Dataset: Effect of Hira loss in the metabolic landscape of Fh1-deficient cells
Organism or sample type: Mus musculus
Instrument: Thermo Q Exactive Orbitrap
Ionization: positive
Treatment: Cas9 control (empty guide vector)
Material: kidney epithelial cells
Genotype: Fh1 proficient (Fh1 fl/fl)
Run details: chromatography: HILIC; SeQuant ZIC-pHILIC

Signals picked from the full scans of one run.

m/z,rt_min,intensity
130.159,11.75,2.7e5
96.064,11.75,2.4e5
253.179,11.75,2.4e5
259.113,11.77,3.9e5
202.180,11.77,3.2e5
171.076,11.77,3.2e5
232.118,11.77,2.9e5
275.258,11.77,2.3e5
198.113,11.79,3.1e5
84.044,11.79,2.3e5
190.097,11.79,2.2e5
258.662,11.81,2.7e6
88.076,11.81,1.7e6
260.196,11.81,7.1e5
86.096,11.81,4.9e5
297.159,11.81,4.7e5
190.117,11.81,2.8e5
233.042,11.81,2.8e5
148.080,11.81,2.6e5
332.561,11.81,2.3e5
183.101,11.81,2.2e5
221.076,11.83,2.5e5
258.153,11.83,2.5e5
98.983,11.85,5.9e5
353.920,11.85,3.4e5
204.087,11.85,2.9e5
223.074,11.85,2.7e5
176.962,11.87,4.2e5
822.433,11.87,4.2e5
248.087,11.87,3.8e5
250.988,11.87,2.9e5
416.860,11.89,1.5e6
136.062,11.91,7.7e5
433.886,11.91,7.4e5
98.984,11.91,6.8e5
230.140,11.91,2.4e5
88.076,11.93,1.6e6
190.957,11.93,4.2e5
90.091,11.97,1.9e6
324.059,11.97,4.8e5
336.893,11.98,8.0e5
166.086,11.98,3.9e5
188.958,12.00,4.8e5
276.155,12.00,3.0e5
98.984,12.02,7.4e5
84.044,12.02,2.7e5
205.082,12.04,9.6e5
511.222,12.04,2.5e5
144.085,12.04,2.4e5
283.018,12.06,2.2e5
263.053,12.08,3.6e5
438.842,12.10,7.9e5
99.055,12.14,2.6e5
90.091,12.16,2.3e6
88.076,12.16,1.8e6
74.097,12.16,1.7e6
120.065,12.16,1.4e6
190.050,12.20,2.2e5
146.980,12.22,1.8e6
243.026,12.22,5.2e5
141.066,12.22,4.8e5
138.066,12.22,2.4e5
143.081,12.23,2.4e6
191.066,12.23,1.3e6
261.037,12.23,4.3e5
171.005,12.23,2.2e5
206.152,12.25,2.7e6
135.101,12.25,2.7e5
205.154,12.27,1.5e6
167.101,12.27,3.7e5
273.037,12.29,4.1e5
98.983,12.29,3.8e5
228.123,12.31,5.4e5
143.081,12.33,2.2e6
500.022,12.33,2.5e5
395.160,12.35,7.9e5
291.129,12.35,6.4e5
98.984,12.35,6.1e5
484.276,12.35,5.9e5
567.061,12.35,5.7e5
519.178,12.35,5.2e5
665.038,12.35,3.0e5
259.113,12.35,2.7e5
212.130,12.35,2.6e5
280.121,12.35,2.6e5
72.081,12.35,2.6e5
336.147,12.35,2.5e5
589.043,12.37,6.2e5
212.072,12.37,3.0e5
332.561,12.37,2.4e5
79.021,12.39,2.5e6
160.076,12.39,4.5e5
262.143,12.39,2.6e5
336.180,12.41,3.1e5
86.096,12.41,2.6e5
385.196,12.41,2.2e5
290.123,12.43,2.3e5
256.165,12.43,2.3e5
112.076,12.43,2.2e5
186.016,12.45,9.5e5
348.028,12.45,3.0e5
164.128,12.47,3.8e5
88.076,12.49,2.0e6
177.051,12.49,1.5e6
257.149,12.49,1.3e6
134.045,12.49,9.2e5
175.144,12.49,8.7e5
180.086,12.51,2.4e5
358.875,12.53,2.9e5
364.064,12.53,2.7e5
372.065,12.53,2.6e5
427.094,12.54,1.4e6
212.074,12.54,3.8e5
285.181,12.54,2.2e5
98.983,12.56,4.8e5
173.092,12.56,2.2e5
239.148,12.58,2.2e5
193.133,12.60,3.2e5
79.021,12.62,2.6e6
225.015,12.62,8.6e5
127.039,12.62,6.0e5
184.065,12.62,3.4e5
207.005,12.62,2.3e5
81.017,12.62,2.3e5
425.178,12.62,2.2e5
136.062,12.64,1.2e6
261.037,12.64,9.1e5
278.063,12.64,8.4e5
525.029,12.64,7.6e5
243.026,12.64,7.5e5
212.114,12.64,6.4e5
570.997,12.64,5.9e5
719.089,12.64,5.7e5
168.069,12.64,4.3e5
196.080,12.64,4.1e5
283.018,12.64,3.6e5
529.969,12.64,3.1e5
289.139,12.64,2.5e5
422.183,12.64,2.4e5
120.081,12.64,2.4e5
605.979,12.64,2.3e5
212.087,12.66,2.7e6
212.081,12.66,1.5e6
510.007,12.66,7.0e5
192.123,12.66,4.0e5
380.173,12.66,3.7e5
344.227,12.66,3.0e5
212.112,12.68,7.4e5
442.146,12.70,9.8e5
578.272,12.70,2.8e5
300.645,12.70,2.2e5
216.094,12.70,2.2e5
313.104,12.70,2.2e5
509.006,12.72,1.9e6
212.117,12.72,4.7e5
277.102,12.72,3.4e5
184.082,12.72,2.9e5
212.069,12.72,2.8e5
212.127,12.72,2.8e5
372.544,12.74,3.8e5
212.012,12.74,2.6e5
559.157,12.76,5.1e5
212.075,12.76,3.8e5
123.040,12.76,2.9e5
149.117,12.78,2.4e5
212.174,12.78,2.2e5
212.109,12.80,1.4e6
305.097,12.80,9.2e5
401.247,12.80,5.7e5
744.081,12.80,4.5e5
226.107,12.80,3.1e5
229.117,12.80,2.8e5
212.078,12.82,9.1e5
529.986,12.82,5.4e5
212.069,12.82,3.1e5
360.139,12.82,2.5e5
125.107,12.84,3.7e5
394.188,12.84,3.1e5
212.016,12.84,2.4e5
307.083,12.85,4.3e5
155.081,12.87,2.4e5
184.065,12.87,2.4e5
388.196,12.87,2.2e5
212.061,12.91,2.6e5
151.032,12.91,2.3e5
375.223,12.93,1.9e6
212.123,12.93,2.2e5
79.021,12.97,2.1e6
212.078,12.97,6.7e5
404.025,12.97,5.6e5
215.102,12.97,5.3e5
98.983,13.01,5.9e5
291.082,13.01,4.8e5
101.060,13.01,2.7e5
190.050,13.01,2.2e5
213.094,13.03,1.7e6
137.065,13.03,4.6e5
444.031,13.03,4.4e5
151.096,13.05,3.3e5
348.158,13.05,3.0e5
212.130,13.05,2.9e5
250.988,13.05,2.4e5
88.076,13.07,1.9e6
114.091,13.07,1.3e6
137.066,13.07,8.5e5
212.061,13.07,2.7e5
123.040,13.07,2.6e5
106.086,13.09,2.7e5
222.170,13.09,2.3e5
198.185,13.09,2.2e5
214.646,13.11,9.5e5
613.158,13.11,5.2e5
86.071,13.11,3.7e5
205.143,13.11,3.5e5
286.201,13.11,3.4e5
99.055,13.11,2.9e5
227.139,13.11,2.5e5
79.021,13.13,2.5e6
714.639,13.13,5.7e5
277.102,13.13,4.9e5
336.893,13.13,2.2e5
364.202,13.15,8.2e5
220.182,13.15,2.2e5
185.128,13.17,1.5e6
746.096,13.17,7.7e5
659.745,13.17,2.8e5
355.018,13.17,2.3e5
369.249,13.18,2.6e6
224.185,13.18,2.5e5
245.076,13.20,6.0e5
364.704,13.20,3.3e5
88.076,13.22,1.9e6
474.174,13.22,4.0e5
195.122,13.22,3.1e5
223.096,13.22,2.8e5
180.102,13.22,2.4e5
744.768,13.22,2.2e5
179.630,13.24,4.8e5
779.422,13.24,4.6e5
779.607,13.24,4.0e5
190.117,13.24,2.4e5
96.064,13.24,2.2e5
249.071,13.26,8.3e5
102.128,13.28,1.1e6
248.076,13.30,2.6e5
432.280,13.30,2.2e5
659.669,13.34,2.5e5
714.557,13.36,6.6e5
819.345,13.36,2.8e5
780.065,13.38,2.7e5
714.390,13.40,3.0e5
169.097,13.40,2.4e5
659.746,13.44,4.9e5
202.647,13.44,2.7e5
300.201,13.44,2.6e5
276.195,13.46,1.1e6
714.974,13.46,5.4e5
288.144,13.46,3.4e5
79.021,13.48,2.4e6
502.002,13.48,2.0e6
484.975,13.48,9.9e5
288.225,13.48,3.9e5
659.823,13.48,2.8e5
243.659,13.48,2.8e5
414.259,13.50,4.3e5
212.075,13.50,3.1e5
444.031,13.52,2.8e5
823.926,13.52,2.4e5
255.097,13.54,1.7e6
243.158,13.54,1.3e6
714.641,13.54,9.2e5
218.102,13.54,3.0e5
659.899,13.54,2.7e5
323.174,13.54,2.3e5
618.323,13.55,1.2e6
98.983,13.55,6.0e5
779.333,13.55,4.4e5
779.516,13.55,4.1e5
779.699,13.55,4.0e5
744.678,13.55,3.7e5
779.789,13.55,2.7e5
506.958,13.57,3.4e5
714.809,13.59,8.0e5
384.221,13.59,4.8e5
618.573,13.59,2.6e5
396.168,13.59,2.3e5
610.183,13.61,2.9e5
391.284,13.65,3.9e5
98.983,13.67,3.8e5
88.076,13.69,1.8e6
617.696,13.69,8.1e5
714.473,13.69,5.3e5
243.137,13.69,2.4e5
79.021,13.71,2.4e6
831.027,13.71,3.1e5
659.746,13.71,2.6e5
618.197,13.73,1.7e6
617.821,13.73,1.6e6
705.938,13.73,1.1e6
779.426,13.73,4.4e5
779.607,13.73,4.0e5
857.467,13.73,3.3e5
619.946,13.73,2.5e5
122.081,13.73,2.5e5
831.110,13.73,2.3e5
706.654,13.75,4.7e5
202.180,13.75,2.8e5
383.217,13.77,2.1e6
239.139,13.77,1.3e6
714.724,13.77,8.6e5
714.891,13.77,5.8e5
715.057,13.77,4.6e5
706.796,13.77,2.8e5
744.952,13.77,2.3e5
617.947,13.79,2.0e6
823.927,13.79,4.0e5
857.166,13.79,2.7e5
620.072,13.81,4.5e5
779.973,13.81,3.3e5
88.076,13.83,1.6e6
144.102,13.83,6.4e5
142.086,13.83,5.1e5
714.388,13.83,4.3e5
161.128,13.85,2.8e6
212.014,13.85,2.4e5
137.071,13.87,1.4e6
372.215,13.87,3.4e5
424.101,13.91,3.0e5
79.021,13.93,2.2e6
824.093,13.93,3.3e5
133.097,13.94,3.8e5
619.946,13.94,2.5e5
130.050,13.96,1.1e6
188.175,13.96,4.6e5
132.065,13.96,2.3e5
706.367,13.98,1.1e6
483.991,13.98,5.6e5
79.021,14.00,2.3e6
618.072,14.00,1.7e6
102.128,14.00,9.6e5
823.425,14.00,4.0e5
831.112,14.00,3.3e5
706.510,14.02,7.2e5
823.593,14.04,4.4e5
618.448,14.06,6.2e5
706.653,14.06,4.1e5
428.275,14.06,4.1e5
250.038,14.06,2.5e5
706.224,14.08,1.2e6
831.026,14.10,5.6e5
79.021,14.12,2.2e6
432.256,14.12,3.7e5
405.009,14.12,3.4e5
779.425,14.12,3.4e5
88.076,14.14,1.8e6
598.067,14.14,9.2e5
422.035,14.14,3.2e5
331.201,14.14,2.2e5
706.081,14.16,1.3e6
212.117,14.16,3.5e5
831.195,14.16,3.3e5
603.022,14.16,2.5e5
136.112,14.18,2.2e6
74.097,14.18,2.2e6
114.091,14.18,1.9e6
120.065,14.18,1.7e6
212.081,14.18,1.0e6
157.170,14.18,9.7e5
120.102,14.18,7.8e5
291.640,14.18,5.0e5
217.107,14.18,4.6e5
82.053,14.18,4.3e5
177.054,14.18,4.2e5
135.101,14.18,4.1e5
156.138,14.18,3.9e5
102.055,14.18,3.9e5
102.091,14.18,3.9e5
164.067,14.18,3.2e5
212.127,14.18,3.1e5
212.059,14.18,3.0e5
106.086,14.18,2.7e5
714.975,14.18,2.5e5
80.050,14.18,2.4e5
117.091,14.18,2.4e5
91.054,14.18,2.3e5
405.199,14.22,3.7e5
823.426,14.22,3.7e5
244.118,14.22,3.2e5
212.072,14.22,2.5e5
227.139,14.22,2.4e5
831.275,14.24,2.5e5
246.133,14.28,3.0e5
290.072,14.28,2.2e5
258.153,14.30,2.4e5
88.076,14.31,1.8e6
714.891,14.31,3.0e5
262.143,14.31,2.5e5
139.050,14.39,5.2e5
124.087,14.41,2.7e6
705.796,14.41,5.1e5
